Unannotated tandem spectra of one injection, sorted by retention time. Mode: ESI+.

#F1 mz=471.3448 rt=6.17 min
|mz|rel_int|
|:-:|:-:|
|425.330|100|
|317.220|91|
|270.103|86|
|157.092|82|
|159.114|81|
|161.097|80|
|271.199|78|
|107.091|75|
|426.342|73|
|136.927|72|

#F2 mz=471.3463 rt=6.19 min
|mz|rel_int|
|:-:|:-:|
|471.340|100|
|425.351|29|
|189.162|27|
|235.165|19|
|217.163|16|
|373.221|13|
|253.190|13|
|212.155|12|
|119.077|11|
|124.104|11|

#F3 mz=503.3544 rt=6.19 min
|mz|rel_int|
|:-:|:-:|
|503.353|100|
|465.694|7|
|469.537|7|
|187.104|7|
|404.199|6|
|469.322|6|
|403.292|6|
|205.120|5|
|317.203|5|
|236.960|5|

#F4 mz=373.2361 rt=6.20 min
|mz|rel_int|
|:-:|:-:|
|373.236|100|
|355.957|17|
|141.058|13|
|329.249|13|
|269.977|13|
|171.951|12|
|371.169|12|
|229.920|11|
|309.064|11|
|305.208|10|

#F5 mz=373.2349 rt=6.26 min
|mz|rel_int|
|:-:|:-:|
|373.232|100|
|229.926|10|
|109.098|9|
|315.145|8|
|134.082|7|
|211.153|7|
|216.249|7|
|371.212|7|
|185.062|6|
|306.181|6|

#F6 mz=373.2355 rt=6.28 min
|mz|rel_int|
|:-:|:-:|
|373.241|100|
|288.986|21|
|121.100|16|
|115.056|15|
|245.938|15|
|145.106|14|
|258.975|14|
|176.894|14|
|95.088|12|
|292.991|12|

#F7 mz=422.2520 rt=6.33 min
|mz|rel_int|
|:-:|:-:|
|422.247|100|
|362.227|37|
|251.086|29|
|99.983|23|
|132.068|22|
|215.027|16|
|249.089|16|
|95.051|16|
|119.083|15|
|329.211|15|

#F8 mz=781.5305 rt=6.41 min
|mz|rel_int|
|:-:|:-:|
|781.528|100|
|184.074|10|
|481.325|6|
|472.137|6|
|310.063|4|
|735.780|4|
|570.937|4|
|493.110|4|
|367.944|4|
|486.265|4|

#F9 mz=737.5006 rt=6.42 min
|mz|rel_int|
|:-:|:-:|
|737.502|100|
|133.083|6|
|339.088|4|
|420.171|4|
|353.205|4|
|177.115|4|
|165.130|4|
|184.074|4|
|357.070|3|
|622.032|3|

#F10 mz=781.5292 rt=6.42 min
|mz|rel_int|
|:-:|:-:|
|781.528|100|
|184.081|8|
|264.158|5|
|331.245|5|
|546.444|5|
|301.163|5|
|593.380|4|
|323.240|4|
|493.388|4|
|721.417|4|

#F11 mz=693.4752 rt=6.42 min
|mz|rel_int|
|:-:|:-:|
|693.475|100|
|164.097|5|
|184.076|4|
|228.123|4|
|267.126|4|
|470.771|4|
|479.277|3|
|292.219|3|
|265.053|3|
|547.471|3|

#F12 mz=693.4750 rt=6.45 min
|mz|rel_int|
|:-:|:-:|
|693.477|100|
|367.220|5|
|348.287|3|
|351.248|3|
|263.086|3|
|632.343|3|
|321.169|3|
|521.237|3|
|550.178|3|
|375.202|3|

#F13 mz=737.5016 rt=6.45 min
|mz|rel_int|
|:-:|:-:|
|737.510|100|
|184.076|23|
|622.974|9|
|555.497|8|
|181.122|8|
|577.523|7|
|329.075|7|
|178.011|7|
|350.981|7|
|359.222|7|

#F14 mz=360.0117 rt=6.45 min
|mz|rel_int|
|:-:|:-:|
|204.888|100|
|232.113|100|
|303.157|99|
|275.148|87|
|209.186|86|
|300.237|84|
|286.904|83|
|196.169|82|
|239.135|80|
|268.095|79|

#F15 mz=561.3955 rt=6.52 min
|mz|rel_int|
|:-:|:-:|
|561.395|100|
|559.355|12|
|247.129|11|
|205.156|10|
|524.256|8|
|202.878|8|
|135.099|8|
|514.366|7|
|457.262|7|
|289.241|7|

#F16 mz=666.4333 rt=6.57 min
|mz|rel_int|
|:-:|:-:|
|622.031|100|
|184.074|76|
|623.037|13|
|582.247|9|
|185.075|7|
|539.995|7|
|666.442|6|
|558.015|5|
|651.237|4|
|624.032|4|

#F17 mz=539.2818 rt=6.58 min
|mz|rel_int|
|:-:|:-:|
|165.092|100|
|183.104|81|
|225.114|75|
|539.286|35|
|285.136|34|
|480.253|19|
|166.091|18|
|479.260|16|
|280.259|15|
|107.084|14|

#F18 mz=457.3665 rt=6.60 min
|mz|rel_int|
|:-:|:-:|
|457.364|100|
|189.165|58|
|191.177|28|
|207.175|27|
|303.227|20|
|235.174|19|
|249.189|19|
|217.078|15|
|109.087|13|
|119.089|13|

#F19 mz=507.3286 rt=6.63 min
|mz|rel_int|
|:-:|:-:|
|507.328|100|
|421.216|3|
|142.062|2|
|156.085|2|
|390.239|2|
|371.805|1|
|423.225|1|
|98.031|1|
|186.079|1|
|251.128|1|

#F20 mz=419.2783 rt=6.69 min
|mz|rel_int|
|:-:|:-:|
|419.275|100|
|357.185|20|
|360.168|12|
|118.070|9|
|388.192|8|
|220.180|8|
|199.027|7|
|135.080|7|
|237.222|7|
|293.140|6|

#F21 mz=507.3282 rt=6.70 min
|mz|rel_int|
|:-:|:-:|
|507.331|100|
|469.108|13|
|223.057|13|
|175.117|12|
|298.064|11|
|127.039|11|
|347.262|11|
|473.001|10|
|287.154|10|
|375.261|10|

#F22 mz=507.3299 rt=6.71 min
|mz|rel_int|
|:-:|:-:|
|507.329|100|
|107.047|13|
|251.211|13|
|135.044|12|
|121.105|11|
|475.251|11|
|120.095|10|
|354.669|10|
|205.196|10|
|419.345|10|

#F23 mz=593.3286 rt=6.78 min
|mz|rel_int|
|:-:|:-:|
|593.330|100|
|547.286|10|
|215.136|6|
|149.136|6|
|198.089|6|
|485.230|5|
|207.118|5|
|263.197|5|
|523.320|5|
|155.041|5|

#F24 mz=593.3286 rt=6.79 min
|mz|rel_int|
|:-:|:-:|
|593.327|100|
|411.365|12|
|548.330|8|
|195.144|8|
|511.298|7|
|245.102|7|
|227.044|7|
|591.288|7|
|341.156|6|
|224.114|6|

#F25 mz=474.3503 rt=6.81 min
|mz|rel_int|
|:-:|:-:|
|474.352|100|
|176.149|37|
|157.094|35|
|161.135|31|
|357.239|25|
|371.205|24|
|143.021|24|
|434.111|24|
|137.060|24|
|407.314|23|

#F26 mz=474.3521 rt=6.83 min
|mz|rel_int|
|:-:|:-:|
|474.350|100|
|101.060|68|
|256.209|51|
|299.198|46|
|175.134|43|
|472.257|41|
|355.215|40|
|368.232|40|
|393.208|40|
|147.117|39|

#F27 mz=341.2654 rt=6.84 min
|mz|rel_int|
|:-:|:-:|
|341.263|100|
|257.276|15|
|129.066|13|
|302.114|9|
|265.157|9|
|182.097|8|
|132.091|8|
|339.215|8|
|123.073|8|
|195.089|7|

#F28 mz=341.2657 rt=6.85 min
|mz|rel_int|
|:-:|:-:|
|341.264|100|
|208.177|16|
|283.256|14|
|123.118|12|
|131.925|12|
|191.199|12|
|232.130|11|
|167.156|9|
|265.159|9|
|212.147|8|

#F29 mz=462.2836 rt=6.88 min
|mz|rel_int|
|:-:|:-:|
|462.284|100|
|208.131|53|
|290.141|47|
|181.121|37|
|402.261|29|
|209.134|21|
|179.144|18|
|404.182|17|
|237.161|16|
|350.154|16|

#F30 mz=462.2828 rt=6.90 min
|mz|rel_int|
|:-:|:-:|
|462.279|100|
|208.132|55|
|181.120|38|
|402.266|26|
|162.126|25|
|163.112|25|
|226.148|20|
|203.147|16|
|121.029|16|
|153.130|15|

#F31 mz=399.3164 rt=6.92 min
|mz|rel_int|
|:-:|:-:|
|97.058|100|
|121.068|87|
|375.953|86|
|221.095|67|
|149.101|66|
|163.112|64|
|184.076|61|
|192.148|60|
|259.129|57|
|393.962|56|

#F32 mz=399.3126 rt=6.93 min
|mz|rel_int|
|:-:|:-:|
|399.309|100|
|115.957|11|
|397.237|10|
|135.122|10|
|359.185|10|
|181.144|9|
|191.152|8|
|184.076|8|
|363.327|7|
|273.250|7|

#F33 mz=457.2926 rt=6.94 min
|mz|rel_int|
|:-:|:-:|
|457.291|100|
|306.208|9|
|377.177|9|
|149.128|8|
|161.135|8|
|204.187|8|
|117.071|8|
|201.160|7|
|217.199|7|
|188.117|7|

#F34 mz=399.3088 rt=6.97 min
|mz|rel_int|
|:-:|:-:|
|399.307|100|
|184.074|11|
|129.000|5|
|181.026|5|
|133.026|5|
|180.172|5|
|187.150|5|
|248.162|5|
|352.925|5|
|287.964|4|

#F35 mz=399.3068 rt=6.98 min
|mz|rel_int|
|:-:|:-:|
|399.302|100|
|357.152|14|
|229.044|9|
|316.928|8|
|133.967|8|
|190.164|7|
|185.132|7|
|382.250|7|
|153.130|7|
|289.951|6|

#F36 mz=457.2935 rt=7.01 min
|mz|rel_int|
|:-:|:-:|
|457.295|100|
|190.127|25|
|226.149|15|
|112.962|13|
|346.039|12|
|201.125|10|
|126.073|10|
|147.119|10|
|197.085|10|
|203.182|10|

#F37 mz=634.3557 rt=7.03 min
|mz|rel_int|
|:-:|:-:|
|634.363|100|
|574.327|57|
|260.169|36|
|174.123|22|
|631.415|22|
|278.181|21|
|338.186|18|
|375.254|16|
|95.049|16|
|146.100|15|

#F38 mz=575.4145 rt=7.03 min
|mz|rel_int|
|:-:|:-:|
|575.416|100|
|572.020|9|
|105.052|8|
|281.073|8|
|457.756|7|
|334.317|7|
|337.280|7|
|454.206|7|
|97.031|6|
|307.249|6|

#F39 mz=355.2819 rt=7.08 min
|mz|rel_int|
|:-:|:-:|
|355.283|100|
|109.098|39|
|227.216|19|
|157.146|18|
|215.065|17|
|145.103|16|
|123.047|16|
|133.067|14|
|215.179|14|
|115.056|14|

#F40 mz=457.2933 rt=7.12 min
|mz|rel_int|
|:-:|:-:|
|457.291|100|
|165.086|10|
|204.182|6|
|377.206|6|
|454.329|6|
|423.299|5|
|244.134|5|
|346.145|4|
|181.117|4|
|299.195|4|

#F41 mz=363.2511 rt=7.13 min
|mz|rel_int|
|:-:|:-:|
|363.249|100|
|121.101|27|
|209.115|23|
|151.147|22|
|95.046|21|
|112.078|19|
|118.074|19|
|123.114|18|
|154.123|18|
|245.230|16|

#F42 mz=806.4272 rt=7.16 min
|mz|rel_int|
|:-:|:-:|
|184.073|100|
|806.434|66|
|312.193|30|
|105.073|20|
|746.411|19|
|266.187|14|
|188.092|14|
|626.374|14|
|295.216|13|
|679.957|13|

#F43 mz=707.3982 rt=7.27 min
|mz|rel_int|
|:-:|:-:|
|707.397|100|
|184.073|3|
|107.091|2|
|367.188|2|
|705.458|2|
|395.254|2|
|337.106|2|
|522.316|2|
|422.100|2|
|312.209|2|

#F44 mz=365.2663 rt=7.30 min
|mz|rel_int|
|:-:|:-:|
|365.266|100|
|131.050|13|
|201.089|8|
|247.126|8|
|285.307|7|
|329.027|7|
|109.100|6|
|229.094|6|
|246.117|6|
|117.069|5|

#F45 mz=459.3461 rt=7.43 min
|mz|rel_int|
|:-:|:-:|
|165.092|100|
|95.085|81|
|457.346|68|
|456.355|58|
|136.091|53|
|439.345|53|
|183.118|50|
|273.222|49|
|121.104|49|
|191.182|48|

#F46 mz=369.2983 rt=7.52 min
|mz|rel_int|
|:-:|:-:|
|369.297|100|
|107.087|16|
|219.173|14|
|117.068|11|
|284.297|10|
|285.294|10|
|228.182|10|
|124.092|10|
|179.106|10|
|135.114|10|

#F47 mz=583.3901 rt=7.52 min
|mz|rel_int|
|:-:|:-:|
|583.390|100|
|389.249|11|
|558.011|7|
|173.101|7|
|357.276|6|
|218.100|6|
|479.523|6|
|97.069|6|
|95.087|5|
|447.294|5|

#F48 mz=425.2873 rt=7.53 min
|mz|rel_int|
|:-:|:-:|
|425.284|100|
|382.312|16|
|383.313|10|
|165.092|9|
|404.312|8|
|243.216|8|
|254.138|8|
|423.271|8|
|409.501|7|
|247.005|7|

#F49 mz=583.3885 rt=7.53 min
|mz|rel_int|
|:-:|:-:|
|583.390|100|
|558.029|18|
|331.202|11|
|133.109|10|
|229.125|7|
|123.121|7|
|118.092|7|
|521.288|6|
|414.257|6|
|149.093|6|

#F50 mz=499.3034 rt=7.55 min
|mz|rel_int|
|:-:|:-:|
|499.302|100|
|165.087|30|
|236.130|24|
|181.120|20|
|245.162|11|
|120.085|10|
|182.121|9|
|203.109|9|
|111.119|9|
|177.100|8|

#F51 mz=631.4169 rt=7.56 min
|mz|rel_int|
|:-:|:-:|
|631.414|100|
|163.052|4|
|403.286|4|
|317.294|4|
|601.762|3|
|203.052|3|
|123.115|3|
|533.370|3|
|423.245|3|
|232.085|3|

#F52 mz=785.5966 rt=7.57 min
|mz|rel_int|
|:-:|:-:|
|184.073|100|
|422.302|47|
|404.290|38|
|405.293|16|
|423.316|13|
|595.469|9|
|133.107|6|
|185.081|6|
|686.416|5|
|422.367|5|

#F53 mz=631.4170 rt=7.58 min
|mz|rel_int|
|:-:|:-:|
|631.411|100|
|203.051|13|
|232.131|7|
|179.105|6|
|263.165|5|
|114.966|5|
|233.135|5|
|375.925|5|
|402.338|5|
|231.201|4|

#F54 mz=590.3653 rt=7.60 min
|mz|rel_int|
|:-:|:-:|
|533.254|100|
|590.361|80|
|534.265|30|
|234.146|28|
|280.155|27|
|530.352|25|
|565.272|18|
|461.232|18|
|260.248|16|
|229.168|14|

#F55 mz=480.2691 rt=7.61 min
|mz|rel_int|
|:-:|:-:|
|478.254|100|
|480.264|68|
|138.055|19|
|190.123|13|
|244.115|12|
|234.115|10|
|245.113|10|
|206.114|9|
|117.072|9|
|248.124|8|

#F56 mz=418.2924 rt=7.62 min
|mz|rel_int|
|:-:|:-:|
|418.291|100|
|306.171|26|
|260.038|13|
|168.062|13|
|416.287|12|
|137.062|11|
|149.027|11|
|416.357|11|
|305.147|10|
|375.292|10|

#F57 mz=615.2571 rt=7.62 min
|mz|rel_int|
|:-:|:-:|
|539.242|100|
|540.256|37|
|612.923|30|
|613.407|27|
|312.143|18|
|612.415|18|
|613.343|16|
|119.086|15|
|612.318|12|
|329.234|11|

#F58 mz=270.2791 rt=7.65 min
|mz|rel_int|
|:-:|:-:|
|270.277|100|
|186.194|17|
|186.041|12|
|263.100|10|
|193.029|9|
|102.094|9|
|165.082|7|
|113.025|7|
|210.124|7|

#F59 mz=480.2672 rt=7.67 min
|mz|rel_int|
|:-:|:-:|
|480.270|100|
|478.256|31|
|236.123|14|
|117.069|14|
|244.109|13|
|254.140|12|
|245.126|11|
|119.083|10|
|145.104|9|
|115.053|7|

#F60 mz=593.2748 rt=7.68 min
|mz|rel_int|
|:-:|:-:|
|593.281|100|
|590.370|35|
|530.343|23|
|591.361|21|
|533.251|19|
|262.149|15|
|531.356|12|
|418.234|11|
|244.140|11|
|302.137|8|

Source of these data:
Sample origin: Trachymyrmex septentrionalis fungus garden (with Leucoagaricus fungus)
Mass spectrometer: maXis
Run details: extract: dichloromethane-methanol 2:1; method: UPLC C18 reversed phase, maXis Q-TOF, ESI positive; setting: New York (colony collection site); material: fungus garden; latitude and longitude as deposited: 40.89 N, 72.82 W; health: healthy
Study: Fungus-growing T. septentrionalis Gardens Extracts LC-MS/MS
Keywords: Trachymyrmex septentrionalis
Repository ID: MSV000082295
